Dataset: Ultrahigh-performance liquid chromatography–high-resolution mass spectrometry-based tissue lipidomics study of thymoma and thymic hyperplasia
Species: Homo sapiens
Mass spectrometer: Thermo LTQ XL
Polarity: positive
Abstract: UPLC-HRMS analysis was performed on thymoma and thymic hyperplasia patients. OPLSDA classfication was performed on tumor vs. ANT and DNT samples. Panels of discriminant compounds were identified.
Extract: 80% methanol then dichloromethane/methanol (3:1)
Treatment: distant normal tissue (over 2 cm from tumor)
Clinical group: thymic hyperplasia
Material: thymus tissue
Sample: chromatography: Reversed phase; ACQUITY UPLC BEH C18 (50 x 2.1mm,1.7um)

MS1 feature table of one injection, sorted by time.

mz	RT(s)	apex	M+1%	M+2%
789.627	569	2.1e4	-	-
786.396	569	1.9e4	132	-
196.778	569	1.8e4	-	-
786.339	569	1.7e4	68	-
786.355	569	1.3e4	109	-
786.313	569	1.3e4	130	-
786.288	569	1.2e4	-	-
787.814	569	1.1e4	49	40
788.782	569	9.6e3	53	-
786.222	569	9.4e3	80	-
786.941	569	8.6e3	101	-
786.081	569	8.5e3	213	-
787.437	569	8.4e3	116	-
786.159	569	7.2e3	67	-
787.859	569	7.0e3	60	-
965.646	569	6.9e3	39	-
805.569	569	6.8e3	102	-
786.121	569	6.4e3	-	-
789.640	569	5.2e3	-	-
785.900	569	5.1e3	150	-
790.176	569	5.0e3	-	-
793.047	569	5.0e3	-	-
789.559	569	4.7e3	-	-
789.416	569	4.6e3	-	-
786.041	569	4.2e3	-	-
1037.551	569	3.7e3	-	-
785.638	569	3.7e3	-	-
786.671	570	6.8e4	54	13
786.545	570	5.4e4	49	-
786.484	570	2.8e4	44	-
786.447	570	2.4e4	42	25
196.812	570	1.8e4	-	-
786.371	570	1.5e4	69	-
787.755	570	1.4e4	-	-
786.986	570	8.2e3	153	-
786.188	570	8.1e3	-	-
787.024	570	6.6e3	-	-
693.524	570	6.6e3	-	-
786.174	570	6.5e3	-	-
786.072	570	5.7e3	-	-
780.236	570	5.3e3	-	-
787.214	570	5.3e3	-	-
786.096	570	5.2e3	-	-
943.563	570	5.1e3	-	-
786.052	570	4.7e3	-	-
787.954	570	4.7e3	127	-
789.010	570	4.5e3	-	-
196.892	570	4.5e3	-	-
786.658	571	5.7e4	53	21
786.695	571	3.3e4	-	-
786.454	571	2.5e4	41	24
821.579	571	1.7e4	82	-
874.571	571	1.4e4	-	-
786.272	571	1.2e4	126	-
786.256	571	1.2e4	-	-
786.330	571	1.2e4	102	-
786.197	571	1.0e4	-	-
785.604	571	9.8e3	51	-
787.944	571	8.0e3	67	-
786.149	571	7.0e3	-	-
787.014	571	6.8e3	-	-
1190.883	571	6.7e3	-	-
788.252	571	6.7e3	-	-
787.894	571	6.5e3	86	-
787.248	571	6.1e3	-	-
916.618	571	5.7e3	-	-
789.025	571	5.7e3	59	-
786.031	571	5.4e3	-	-
823.084	571	5.4e3	-	-
789.112	571	5.4e3	-	-
787.065	571	5.2e3	161	-
618.023	571	5.1e3	-	-
788.390	571	4.4e3	-	-
785.991	571	4.4e3	-	-
786.004	571	4.3e3	-	-
785.840	571	4.3e3	168	-
198.711	571	4.0e3	-	-
990.538	571	3.7e3	-	-
787.563	572	6.6e4	34	-
787.538	572	3.2e4	-	-
196.653	572	2.9e4	23	-
786.914	572	9.7e3	93	-
786.998	572	8.1e3	91	-
786.232	572	7.5e3	-	-
198.703	572	7.4e3	-	-
787.073	572	7.2e3	117	-
787.134	572	6.9e3	149	-
789.250	572	6.4e3	-	-
789.103	572	6.2e3	73	-
788.982	572	6.0e3	-	-
198.707	572	5.8e3	-	-
681.481	572	5.5e3	-	-
785.980	572	5.3e3	-	-
785.922	572	5.0e3	-	-
785.934	572	4.8e3	-	-
785.960	572	4.8e3	191	-
786.055	572	4.7e3	-	-
136.061	572	4.4e3	-	-
789.998	572	3.9e3	-	-
786.522	573	4.5e4	-	-
786.496	573	4.0e4	49	15
790.607	573	3.4e4	17	-
786.438	573	2.5e4	54	-
592.564	573	2.1e4	-	-
841.575	573	1.9e4	-	-
196.813	573	1.8e4	-	-
786.363	573	1.5e4	201	-
786.347	573	1.5e4	190	-
196.903	573	1.3e4	-	-
786.321	573	1.3e4	59	34
273.493	573	1.2e4	-	-
787.481	573	1.2e4	44	-
788.715	573	1.1e4	-	-
198.700	573	9.4e3	-	-
970.552	573	9.3e3	-	-
786.215	573	9.1e3	-	-
787.776	573	8.8e3	-	-
787.455	573	8.5e3	114	-
789.265	573	7.3e3	-	-
789.064	573	6.6e3	-	-
786.163	573	6.3e3	-	-
787.183	573	5.1e3	-	-
785.970	573	4.9e3	193	-
789.297	573	4.5e3	-	-
241.415	573	4.1e3	-	-
789.231	573	4.0e3	-	-
787.979	573	3.7e3	114	-
786.893	574	8.5e3	79	-
786.953	574	7.9e3	104	-
788.704	574	7.3e3	69	-
429.186	574	6.9e3	-	-
965.667	574	5.2e3	-	-
788.034	574	4.9e3	-	-
283.018	574	4.7e3	-	-
788.083	574	4.3e3	-	-
610.605	574	3.8e3	-	-
786.925	575	1.2e4	-	-
564.544	575	1.0e4	-	-
786.849	575	9.8e3	51	-
789.170	575	9.3e3	-	-
786.904	575	9.2e3	91	-
942.559	575	8.2e3	-	-
578.495	575	4.9e3	-	-
786.673	576	3.7e4	-	-
550.626	576	7.0e3	-	-
740.519	576	6.6e3	-	-
786.338	576	5.9e3	-	-
787.850	576	5.8e3	79	-
789.491	576	5.1e3	-	-
787.992	576	5.0e3	-	-
265.008	576	4.2e3	-	-
787.648	577	4.2e4	-	-
749.588	577	7.6e3	-	-
593.567	577	7.5e3	-	-
789.278	577	4.1e3	-	-
786.786	577	1.0e4	-	-
718.505	577	6.7e3	-	-
790.624	577	6.3e3	-	-
786.998	578	5.9e3	-	-
577.486	578	5.7e3	-	-
786.962	578	5.7e3	81	-
786.839	578	5.6e3	-	-
748.584	579	1.5e4	-	-
786.802	579	9.5e3	-	-
786.771	579	8.8e3	-	-
751.603	579	7.9e3	-	-
660.555	579	7.5e3	-	-
856.524	579	6.7e3	42	-
769.597	579	6.6e3	-	-
280.263	579	4.2e3	-	-
578.485	579	3.8e3	-	-
275.277	579	3.8e3	-	-
196.732	579	3.8e3	-	-
315.332	579	3.7e3	-	-
198.703	580	7.2e3	-	-
786.354	580	6.5e3	101	-
658.539	580	6.3e3	57	-
786.881	580	5.7e3	-	-
764.598	580	3.8e3	-	-
786.922	581	7.2e3	-	-
728.601	581	6.2e3	69	-
192.141	581	5.0e3	-	-
768.590	582	2.3e4	51	-
750.600	582	2.0e4	-	-
768.529	582	2.0e4	51	-
680.478	582	1.2e4	-	-
768.493	582	1.0e4	51	-
789.545	582	9.4e3	-	-
884.519	582	8.3e3	62	-
768.623	582	7.7e3	-	-
718.516	582	5.8e3	-	-
603.511	582	5.3e3	-	-
965.695	582	4.9e3	-	-
768.450	582	4.6e3	-	-
768.652	582	4.5e3	-	-
786.657	583	2.9e4	-	-
790.530	583	9.4e3	63	-
768.487	583	7.2e3	71	-
787.703	583	5.3e3	-	-
786.789	583	5.1e3	-	-
585.590	583	4.4e3	-	-
944.752	583	4.0e3	-	-
627.493	583	3.7e3	-	-
146.165	583	3.7e3	-	-
768.519	584	2.2e4	-	-
758.605	584	1.5e4	53	-
540.533	584	1.1e4	41	-
820.618	584	9.4e3	51	-
768.505	584	9.4e3	-	-
768.609	584	8.7e3	-	-
744.523	584	6.3e3	-	-
645.599	584	5.6e3	-	-
786.829	584	5.1e3	-	-
768.631	584	4.2e3	-	-
768.599	585	1.3e4	-	-
709.513	585	1.0e4	32	-
628.510	585	4.6e3	-	-
662.570	586	1.5e4	-	-
609.602	586	8.9e3	-	-
972.494	586	7.0e3	-	-
686.569	586	6.7e3	55	-
636.622	586	5.4e3	-	-
627.506	586	5.4e3	-	-
796.617	587	2.0e4	-	-
644.596	587	1.3e4	-	-
688.585	587	8.1e3	46	-
787.680	587	4.3e3	-	-
788.543	588	1.5e4	-	-
882.603	588	1.1e4	51	-
784.584	589	1.5e4	50	-
590.560	589	5.6e3	-	-
712.585	589	5.1e3	-	-
752.558	589	4.3e3	-	-
429.184	589	3.7e3	-	-
708.510	590	2.5e4	-	-
797.621	590	1.1e4	-	-
635.617	590	9.5e3	-	-
822.634	590	7.1e3	-	-
663.573	590	5.8e3	-	-
132.101	591	6.6e4	-	-
972.782	591	7.5e3	66	-
776.615	592	4.1e4	35	-
198.700	592	5.7e3	-	-
577.487	592	4.8e3	-	-
115.122	593	6.9e4	5	-
708.575	593	4.3e3	53	-
823.637	593	3.9e3	-	-
111.091	594	5.4e4	-	-
826.628	594	8.1e3	-	-
118.086	595	7.1e4	5	-
143.154	595	9.8e3	-	-
324.216	597	2.0e4	-	-
175.163	597	3.8e3	-	-
111.091	600	5.5e4	5	-
384.934	600	7.4e3	-	-
640.621	600	6.5e3	40	-
157.133	601	1.0e4	-	-
650.570	602	6.5e3	-	-
104.106	603	1.3e4	-	-
718.572	603	6.0e3	56	-
770.568	607	4.4e4	44	-
714.229	607	5.1e3	-	-
744.653	607	4.3e3	-	-
745.580	608	1.8e4	23	-
812.583	608	1.2e4	54	-
688.195	608	8.0e3	-	-
813.645	608	7.4e3	64	-
603.525	608	5.0e3	-	-
874.571	608	4.7e3	-	-
552.533	608	4.4e3	-	-
744.428	608	4.0e3	72	-
745.648	608	3.7e3	-	-
837.617	609	4.5e4	14	-
744.508	609	1.4e4	44	-
744.605	609	1.3e4	-	-
603.497	609	1.2e4	40	-
196.815	609	1.1e4	-	-
522.595	609	8.3e3	38	-
186.141	609	7.8e3	-	-
744.437	609	5.7e3	-	-
812.676	609	5.1e3	-	-
682.361	609	5.1e3	-	-
112.075	609	3.9e3	-	-
905.577	609	3.9e3	-	-
165.347	609	3.8e3	-	-
766.533	610	2.8e4	44	-
860.519	610	1.6e4	-	-
790.610	610	1.6e4	27	-
839.632	610	1.5e4	34	-
712.233	610	1.4e4	65	28
793.565	610	1.4e4	-	-
948.493	610	1.3e4	-	-
877.546	610	8.6e3	-	-
745.631	610	8.4e3	-	-
273.493	610	7.8e3	-	-
790.527	610	6.3e3	46	-
198.693	610	6.3e3	-	-
603.532	610	5.7e3	-	-
745.486	610	4.6e3	-	-
605.512	610	4.4e3	-	-
429.185	610	3.9e3	-	-
813.550	610	3.8e3	-	-
832.524	611	8.6e3	56	-
785.650	611	4.5e3	-	-
203.156	611	3.7e3	-	-
198.690	611	3.7e3	-	-
198.696	612	6.8e3	-	-
816.625	612	5.8e3	-	-
605.503	612	4.6e3	54	-
834.595	612	4.4e3	-	-
186.391	612	3.9e3	-	-
745.616	613	5.3e4	44	11
744.577	613	3.8e4	-	-
838.629	613	3.1e4	-	-
744.593	613	2.2e4	69	-
812.647	613	1.5e4	46	-
744.637	613	1.1e4	-	-
861.524	613	1.0e4	-	-
744.480	613	9.1e3	-	-
744.472	613	7.9e3	44	-
604.512	613	7.9e3	-	-
744.448	613	7.2e3	49	-
744.665	613	6.4e3	-	-
744.681	613	4.9e3	-	-
794.773	613	4.8e3	-	-
746.538	613	4.2e3	-	-
744.617	614	1.6e4	-	-
744.489	614	1.4e4	46	-
744.496	614	1.3e4	49	-
812.687	614	5.7e3	-	-
790.537	616	9.6e3	32	-
196.811	616	9.0e3	-	-
878.550	616	4.1e3	-	-
603.505	617	1.6e4	-	-
882.501	617	5.7e3	-	-
125.070	617	4.6e3	-	-
603.521	618	6.1e3	49	97
949.497	618	5.9e3	-	-
790.591	618	5.5e3	-	-
777.645	618	3.8e3	-	-
803.659	619	4.0e3	-	-
797.649	620	7.7e3	54	-
745.519	620	5.8e3	-	-
835.614	621	1.3e4	-	-
824.613	621	1.3e4	48	18
198.698	621	5.1e3	-	-
864.644	621	3.7e3	-	-
817.575	622	7.2e3	-	-
802.630	623	5.0e4	40	-
605.513	623	4.1e3	-	-
722.595	625	4.9e4	13	-
772.637	625	8.4e3	29	-
196.812	625	7.3e3	-	-
714.601	626	7.4e3	-	-
720.613	626	5.2e3	-	-
720.561	626	5.0e3	35	-
218.211	626	4.6e3	-	-
829.675	626	4.5e3	-	-
686.570	626	4.0e3	-	-
302.305	627	1.1e4	-	-
790.605	627	4.3e3	-	-
151.061	627	3.7e3	-	-
174.127	627	3.6e3	-	-
771.635	628	1.8e4	-	-
816.571	628	1.4e4	-	-
151.096	628	6.5e3	-	-
744.514	628	5.6e3	-	-
198.688	628	4.1e3	-	-
586.538	628	4.0e3	-	-
141.113	629	9.1e3	-	-
812.537	631	6.9e3	58	-
746.644	631	4.0e3	-	-
720.622	632	3.8e3	-	-
778.572	633	5.9e3	71	-
550.626	633	5.3e3	-	-
110.059	634	1.0e4	-	-
628.548	634	4.2e3	-	-
662.570	635	9.3e3	44	-
704.580	635	4.6e3	39	-
754.572	636	1.6e4	44	12
198.694	636	3.9e3	-	-
132.101	637	6.1e4	-	-
734.568	638	4.2e4	-	-
822.634	638	9.5e3	57	-
660.554	638	8.9e3	-	-
167.012	638	7.4e3	-	-
746.585	638	6.1e3	43	-
790.537	638	3.7e3	-	-
480.307	639	1.2e4	23	-
502.291	640	1.8e4	22	-
384.934	640	7.8e3	-	-
735.571	641	1.3e4	-	-
584.523	641	1.1e4	-	-
612.554	642	4.3e4	30	6
331.339	642	4.3e3	-	-
688.586	644	1.8e4	36	-
810.597	644	1.0e4	44	-
770.599	644	4.7e3	-	-
796.587	644	3.7e3	-	-
145.169	645	5.8e4	-	-
